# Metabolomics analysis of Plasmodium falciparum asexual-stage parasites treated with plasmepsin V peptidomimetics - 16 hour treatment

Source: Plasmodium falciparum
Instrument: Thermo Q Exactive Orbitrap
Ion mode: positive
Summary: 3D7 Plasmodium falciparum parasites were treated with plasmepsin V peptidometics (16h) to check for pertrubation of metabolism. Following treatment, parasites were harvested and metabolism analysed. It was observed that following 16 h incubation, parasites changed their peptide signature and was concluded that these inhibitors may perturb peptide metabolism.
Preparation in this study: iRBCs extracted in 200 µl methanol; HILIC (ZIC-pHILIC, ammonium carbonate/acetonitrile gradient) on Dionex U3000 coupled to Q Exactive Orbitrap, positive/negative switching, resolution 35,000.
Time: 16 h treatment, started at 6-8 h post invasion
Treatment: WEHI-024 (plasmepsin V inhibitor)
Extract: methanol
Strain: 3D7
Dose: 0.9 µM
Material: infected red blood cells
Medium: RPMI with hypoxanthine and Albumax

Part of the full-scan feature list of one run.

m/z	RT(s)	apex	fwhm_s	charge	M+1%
174.149	375	7.4e5	24	1	11
149.023	453	7.6e5	6	-	-
195.065	454	5.3e5	4	-	-
387.248	454	4.9e5	7	1	36
195.123	454	3.1e5	12	-	-
524.371	455	6.7e5	8	1	24
496.339	456	1.0e6	5	1	18
581.289	456	5.3e5	5	-	-
315.134	456	4.2e5	4	-	-
230.247	456	3.4e5	8	-	-
480.309	456	3.1e5	3	-	-
453.343	457	3.3e8	5	1	27
475.325	457	8.5e7	4	1	29
470.369	457	7.6e7	5	1	28
723.474	457	1.7e6	4	-	-
113.334	457	1.2e6	5	-	-
497.307	457	1.2e6	5	-	-
515.316	457	8.9e5	3	-	-
785.473	457	8.4e5	5	-	-
679.510	458	1.3e8	5	1	42
227.175	458	7.8e7	5	1	13
701.492	458	7.4e7	5	1	46
696.537	458	1.9e7	5	1	43
249.157	458	5.2e6	5	1	17
247.166	458	2.1e6	3	-	-
355.063	458	1.2e6	3	-	-
151.096	458	9.1e5	4	-	-
168.123	458	6.2e5	7	-	-
124.087	458	6.2e5	3	-	-
498.401	458	5.6e5	6	-	-
209.165	458	5.5e5	4	-	-
100.112	458	5.2e5	5	-	-
453.598	458	4.4e5	5	-	-
566.427	458	3.1e5	5	-	-
340.259	459	1.1e8	5	2	42
351.250	459	2.3e7	4	2	46
174.149	459	2.0e7	4	1	10
453.844	459	3.6e6	5	-	-
464.334	459	2.3e6	4	2	52
362.240	459	2.0e6	4	2	37
257.099	459	1.8e6	3	-	-
413.287	459	1.2e6	4	-	-
252.143	459	7.5e5	5	-	-
198.076	459	7.4e5	4	-	-
235.117	459	6.2e5	3	-	-
227.677	459	6.0e5	6	-	-
226.180	459	4.8e5	3	-	-
476.251	459	4.7e5	4	-	-
250.006	459	4.0e5	6	-	-
372.249	459	3.3e5	3	-	-
615.178	460	1.5e6	4	1	55
298.096	460	1.4e6	4	-	-
276.728	460	1.2e6	5	2	31
123.055	460	1.1e6	4	-	-
217.107	460	9.7e5	8	-	-
331.253	460	8.5e5	7	-	-
246.170	460	6.8e5	4	-	-
206.042	460	5.2e5	5	-	-
669.937	460	4.6e5	3	2	40
669.436	460	3.2e5	8	1	59
274.910	465	8.8e5	120	-	-
380.900	465	4.5e5	109	-	-
380.874	471	3.6e5	113	-	-
170.081	473	3.1e6	9	1	9
196.064	473	3.3e5	7	-	-
296.918	481	6.9e5	120	-	-
168.946	482	1.8e6	126	-	-
548.865	486	3.0e5	122	-	-
232.154	491	2.9e5	14	1	14
318.899	492	6.8e5	118	-	-
252.928	492	3.2e5	110	-	-
263.139	492	3.0e5	20	1	22
248.147	494	1.5e6	13	-	-
188.070	496	7.6e5	13	1	14
247.144	497	9.9e6	13	-	-
402.882	497	3.0e5	120	-	-
446.845	499	3.5e5	136	-	-
632.846	501	3.1e5	128	-	-
220.118	512	7.5e5	15	1	12
345.086	543	5.7e5	17	1	25
218.138	546	1.7e6	14	1	12
136.062	546	4.6e5	14	1	7
241.154	555	3.5e6	16	1	13
130.159	557	1.1e6	51	-	-
229.154	561	2.6e6	17	1	11
166.050	578	2.9e5	58	1	9
676.207	580	3.4e5	84	1	53
417.197	583	3.4e5	18	1	22
166.086	584	3.8e6	16	1	11
224.128	585	6.2e5	17	1	16
120.081	585	5.1e5	17	-	-
276.101	589	1.1e6	14	1	11
244.111	589	5.5e5	14	-	-
302.124	589	3.0e5	8	-	-
262.164	590	8.9e5	20	-	-
138.043	592	6.0e5	12	-	-
295.066	593	1.8e6	11	1	10
182.103	593	7.5e5	13	-	-
137.046	594	3.9e7	13	1	6
273.084	594	2.9e5	10	-	-
